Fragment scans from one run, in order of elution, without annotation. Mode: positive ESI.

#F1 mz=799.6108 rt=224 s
(799.613 41)
(739.592 69)
(721.586 5)
(665.554 21)
(647.554 3)
(441.307 100)
(441.234 3)
(440.978 9)
(423.295 5)
(399.298 14)
(307.248 5)
(175.046 7)

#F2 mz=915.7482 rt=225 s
(736.596 29)
(557.943 4)
(557.442 100)
(378.289 51)

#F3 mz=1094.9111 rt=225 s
(915.754 6)
(737.101 4)
(736.597 26)
(557.943 8)
(557.442 100)
(378.290 21)
(376.341 4)

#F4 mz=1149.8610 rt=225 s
(1149.858 14)
(791.548 100)
(755.566 17)
(681.527 4)
(663.523 4)

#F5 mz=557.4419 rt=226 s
(557.442 80)
(415.272 12)
(378.290 100)
(341.305 3)
(323.224 26)
(245.159 10)
(223.050 5)
(131.002 3)

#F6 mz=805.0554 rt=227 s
(805.059 100)
(792.529 16)
(791.550 31)
(774.059 47)
(755.560 38)
(625.897 72)
(625.403 37)
(595.912 15)
(594.919 18)
(594.895 40)
(594.408 23)
(576.915 83)
(576.415 65)
(530.894 15)
(460.253 19)
(459.149 16)
(446.748 43)
(446.244 60)
(397.762 28)
(397.259 22)
(381.296 72)
(323.220 29)

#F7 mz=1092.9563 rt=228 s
(734.649 22)
(376.342 100)
(359.315 69)
(341.304 20)

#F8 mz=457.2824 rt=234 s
(457.284 74)
(397.263 11)
(396.989 3)
(341.237 11)
(323.226 100)

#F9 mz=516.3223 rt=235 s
(475.248 6)
(473.301 31)
(458.286 3)
(457.282 100)
(456.303 4)
(455.286 5)
(397.264 16)
(341.238 5)
(324.229 7)
(323.225 76)
(195.037 5)

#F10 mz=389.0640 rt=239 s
(389.063 5)
(371.054 17)
(195.036 100)
(134.978 4)
(116.968 31)

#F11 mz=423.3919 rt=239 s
(360.315 5)
(315.999 3)
(195.038 9)
(149.023 6)
(88.077 100)

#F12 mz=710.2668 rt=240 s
(710.277 100)
(650.163 1)
(615.049 2)
(610.474 1)
(599.033 6)
(537.049 5)
(525.019 2)
(463.002 2)
(441.254 1)
(177.113 6)
(133.086 1)
(100.114 21)
(83.085 1)
(55.061 1)

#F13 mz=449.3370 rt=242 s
(449.338 100)
(414.326 12)
(372.985 5)
(342.310 6)
(255.004 3)
(195.037 5)
(114.092 6)
(59.063 100)

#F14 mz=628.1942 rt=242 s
(628.193 56)
(611.301 3)
(611.166 7)
(593.156 8)
(445.120 28)
(429.090 17)
(371.100 100)
(355.069 85)
(341.019 16)
(297.084 7)
(281.052 20)
(266.998 19)
(223.064 21)
(207.033 7)

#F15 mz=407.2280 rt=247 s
(365.195 82)
(286.952 72)
(208.020 21)
(195.033 60)
(164.970 73)
(136.967 100)

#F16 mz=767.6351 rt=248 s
(767.631 65)
(750.603 42)
(750.563 3)
(483.351 100)
(392.280 6)
(391.285 5)
(291.215 5)
(233.174 10)
(195.039 4)
(175.129 7)
(117.092 3)

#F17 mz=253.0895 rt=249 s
(253.093 11)
(195.037 100)
(134.979 6)
(116.968 80)
(59.063 40)

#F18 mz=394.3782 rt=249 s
(394.378 30)
(377.327 9)
(377.244 4)
(293.003 14)
(232.982 6)
(195.123 13)
(151.025 7)
(150.026 7)
(149.025 9)
(59.063 100)

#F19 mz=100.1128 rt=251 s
(100.114 46)
(83.088 64)
(55.057 100)
(53.041 4)

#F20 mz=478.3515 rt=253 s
(478.349 100)
(461.372 10)
(461.363 9)
(461.350 12)
(460.385 4)
(443.352 9)
(443.343 7)
(418.285 5)
(401.339 16)
(396.345 3)
(391.277 4)
(383.332 3)
(371.139 3)
(371.112 4)
(355.074 17)
(297.081 5)
(281.048 9)
(221.084 5)
(207.030 4)
(195.036 3)
(100.112 15)
(88.077 71)

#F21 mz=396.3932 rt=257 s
(396.396 29)
(379.296 4)
(379.215 39)
(336.324 5)
(319.301 7)
(309.042 7)
(261.151 16)
(149.023 100)
(119.072 3)
(101.061 11)
(59.062 59)
(57.072 4)
(55.057 6)

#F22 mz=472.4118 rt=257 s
(472.419 43)
(472.406 13)
(455.257 6)
(413.263 18)
(412.370 18)
(352.257 37)
(338.240 100)
(169.143 4)
(156.131 23)
(100.128 6)
(100.115 11)
(59.062 32)

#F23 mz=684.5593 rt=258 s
(684.562 100)
(682.382 1)
(667.541 18)
(667.354 2)
(648.213 1)
(624.327 2)
(585.329 1)
(473.432 1)
(429.093 4)
(429.075 1)
(385.362 2)
(365.233 1)
(341.341 3)
(341.014 3)
(294.149 1)
(221.139 2)
(221.087 2)
(195.041 1)
(177.112 3)
(133.085 3)
(133.064 1)
(89.060 2)

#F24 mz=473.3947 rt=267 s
(473.390 100)
(415.348 5)
(413.259 11)
(279.095 46)
(237.087 20)
(195.037 43)
(116.970 8)
(59.063 75)

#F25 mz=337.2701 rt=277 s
(291.200 16)
(279.089 100)
(233.126 5)
(216.945 35)
(201.049 13)
(174.928 27)
(126.088 7)
(59.065 33)

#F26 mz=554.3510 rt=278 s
(554.353 20)
(360.324 5)
(217.018 100)

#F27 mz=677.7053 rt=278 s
(340.349 52)
(339.345 100)
(338.341 55)
(323.321 5)
(322.318 13)
(321.315 7)
(304.309 5)

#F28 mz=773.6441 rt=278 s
(773.633 76)
(436.308 100)
(419.317 5)
(376.288 15)
(184.073 4)

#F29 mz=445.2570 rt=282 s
(445.255 14)
(427.250 100)
(360.325 3)
(263.055 4)
(247.066 12)
(195.035 6)
(179.001 17)
(164.987 9)
(59.062 5)

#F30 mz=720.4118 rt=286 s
(720.412 100)
(718.104 1)
(621.307 11)
(605.543 1)
(565.250 1)
(509.187 1)
(100.113 14)
(83.087 1)

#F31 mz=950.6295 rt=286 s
(950.631 100)
(915.596 3)
(897.589 2)
(877.540 3)
(859.527 3)
(841.529 1)
(821.480 15)
(803.464 8)
(765.420 16)
(747.409 7)
(709.356 15)
(691.343 7)
(655.414 2)
(638.335 3)
(621.307 10)
(599.357 6)
(565.243 1)
(543.296 4)
(527.300 1)
(471.234 1)
(415.175 1)
(259.171 8)

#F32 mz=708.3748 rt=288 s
(708.377 100)
(706.116 1)
(621.308 15)
(565.245 1)
(509.184 2)
(88.077 12)

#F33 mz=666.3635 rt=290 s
(666.367 100)
(621.309 88)
(565.247 9)
(509.187 10)
(453.126 3)
(433.153 3)

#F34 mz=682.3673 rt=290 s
(682.371 54)
(623.317 4)
(622.312 100)
(621.305 13)
(566.247 15)
(565.248 5)
(510.187 20)
(509.185 11)
(454.125 4)
(453.118 4)
(336.181 3)
(279.112 3)

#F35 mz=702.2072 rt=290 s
(702.211 100)
(685.176 3)
(667.200 3)
(667.174 11)
(644.295 31)
(643.292 30)
(519.140 6)
(445.119 38)
(429.090 46)
(415.032 3)
(371.101 67)
(359.031 3)
(355.070 67)
(341.018 28)
(315.094 3)
(297.081 9)
(281.052 19)
(267.000 13)
(223.062 14)
(207.034 5)
(149.045 2)
(73.048 3)

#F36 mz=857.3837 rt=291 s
(857.387 40)
(719.262 6)
(672.509 16)
(237.083 100)
(195.037 19)

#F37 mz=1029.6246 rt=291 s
(1029.630 38)
(643.292 100)
(638.340 3)
(622.313 11)
(621.309 6)

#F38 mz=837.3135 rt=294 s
(837.320 100)
(643.289 98)
(217.104 3)
(217.018 22)

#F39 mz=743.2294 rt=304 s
(743.234 100)
(726.582 7)
(726.514 3)
(725.526 23)
(708.536 16)
(628.549 11)
(628.538 6)
(623.311 3)
(602.520 4)
(340.295 8)
(337.277 4)
(308.283 1)
(195.039 1)
(195.030 2)
(105.109 2)
(59.063 17)

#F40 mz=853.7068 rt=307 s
(853.709 76)
(836.676 31)
(836.540 5)
(766.443 4)
(576.505 32)
(575.501 4)
(541.395 100)
(349.264 3)
(291.216 6)
(286.995 3)
(233.175 8)
(175.132 8)
(117.091 4)

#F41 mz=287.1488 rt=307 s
(270.276 87)
(270.247 29)
(227.056 100)
(227.027 13)
(181.045 48)
(175.020 35)
(116.968 77)
(113.061 24)
(106.964 27)
(100.112 27)

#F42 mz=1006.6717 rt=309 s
(1006.662 100)
(944.469 11)
(859.488 2)
(821.441 11)
(803.431 3)
(765.390 8)
(765.362 2)
(747.372 2)
(709.317 10)
(691.321 2)
(691.292 2)
(653.260 11)
(635.252 4)
(623.504 4)
(599.308 3)
(581.313 3)
(543.256 4)
(527.299 3)
(487.202 6)
(415.177 2)
(365.954 2)
(259.166 4)

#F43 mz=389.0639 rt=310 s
(389.066 7)
(371.054 23)
(195.036 100)
(134.978 4)
(116.968 24)

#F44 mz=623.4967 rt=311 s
(623.501 100)
(606.326 8)
(606.308 5)
(563.346 1)
(563.307 2)
(550.244 3)
(541.273 2)
(528.237 1)
(525.375 4)
(511.187 2)
(510.204 6)
(494.195 9)
(437.117 1)
(281.135 2)
(184.064 2)
(169.103 3)
(133.088 1)
(59.066 1)

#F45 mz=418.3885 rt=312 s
(418.388 15)
(401.360 52)
(400.341 4)
(383.349 100)
(383.284 5)
(327.321 4)
(309.313 15)
(291.294 5)
(125.131 3)
(109.103 6)
(85.101 4)

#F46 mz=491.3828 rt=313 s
(491.388 100)
(456.366 27)
(100.116 9)
(60.049 2)
(59.063 46)
(58.888 2)

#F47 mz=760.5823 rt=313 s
(760.580 70)
(575.500 100)
(184.074 16)

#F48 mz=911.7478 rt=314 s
(911.751 66)
(894.773 6)
(894.730 21)
(894.705 10)
(599.505 21)
(599.435 100)
(407.311 4)
(349.262 6)
(291.215 4)
(233.170 8)
(175.132 6)
(117.089 4)

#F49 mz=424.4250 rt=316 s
(424.419 100)
(407.343 14)
(407.330 7)
(407.246 15)
(406.315 7)
(366.365 7)
(323.219 7)
(239.147 25)
(196.042 10)
(164.079 5)
(149.027 15)
(133.081 3)
(100.117 9)
(89.064 2)
(59.062 59)
(57.074 7)

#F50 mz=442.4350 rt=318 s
(442.432 70)
(425.281 21)
(407.383 18)
(407.252 18)
(407.225 14)
(384.314 4)
(364.207 4)
(327.292 20)
(195.033 9)
(83.087 10)
(59.062 100)

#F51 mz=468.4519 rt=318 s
(468.447 100)
(451.373 15)
(451.356 11)
(450.428 34)
(283.176 35)
(177.119 7)
(177.110 4)
(133.083 15)
(100.120 5)
(59.063 85)

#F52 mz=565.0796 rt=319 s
(565.079 11)
(371.054 100)
(353.042 3)
(329.006 12)
(310.994 7)
(268.953 3)
(195.037 32)
(116.970 4)

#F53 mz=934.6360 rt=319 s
(934.638 100)
(917.619 2)
(899.601 2)
(861.549 4)
(843.543 2)
(805.487 12)
(787.477 4)
(749.426 38)
(731.415 16)
(693.363 25)
(675.351 10)
(639.424 5)
(637.301 17)
(619.288 6)
(583.362 5)
(581.237 11)
(563.228 5)
(527.301 19)
(471.237 12)
(415.176 9)

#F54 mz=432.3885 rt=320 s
(432.387 100)
(415.390 6)
(415.355 4)
(415.311 3)
(415.260 9)
(415.211 8)
(397.374 2)
(372.270 3)
(358.309 7)
(344.292 15)
(238.103 3)
(238.084 15)
(237.082 7)
(196.038 5)
(195.038 8)
(177.114 3)
(135.077 2)
(133.082 2)
(119.085 1)
(117.074 1)
(116.968 3)
(112.114 1)

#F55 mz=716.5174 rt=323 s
(716.519 17)
(699.493 8)
(631.444 8)
(573.486 100)

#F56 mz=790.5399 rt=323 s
(790.551 82)
(773.512 14)
(730.446 3)
(647.500 100)
(625.326 4)
(605.545 81)
(603.521 4)
(601.512 9)
(600.490 3)
(361.271 6)
(339.288 5)
(337.270 9)
(184.074 5)

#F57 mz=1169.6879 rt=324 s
(1134.693 5)
(975.661 100)
(253.087 36)
(195.036 7)
(59.063 3)

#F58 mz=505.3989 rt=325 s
(505.398 61)
(488.333 18)
(311.222 15)
(195.035 100)
(134.982 11)
(116.966 20)
(59.062 52)

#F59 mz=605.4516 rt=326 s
(605.453 100)
(545.340 9)
(411.050 38)
(217.016 41)
(195.040 10)
(59.062 25)

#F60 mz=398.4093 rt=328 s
(398.410 21)
(381.371 3)
(340.357 12)
(59.063 100)

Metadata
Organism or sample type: Mus musculus
Study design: Male mice of three strains (BKS, BL6, BTBR) with wild-type or db/+ or ob/+ genotypes were fed a control diet or a 54% lard high-fat diet for about 32 weeks. Lipidomics of sciatic nerve was used to find lipid changes linked to diet-induced peripheral neuropathy.
Run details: genotype: wild type; strain: BKS (C57BLKS/J); method: QTOF positive mode; material: sciatic nerve; treatment: high-fat diet (54% kcal lard); time: 36 weeks of age
Project: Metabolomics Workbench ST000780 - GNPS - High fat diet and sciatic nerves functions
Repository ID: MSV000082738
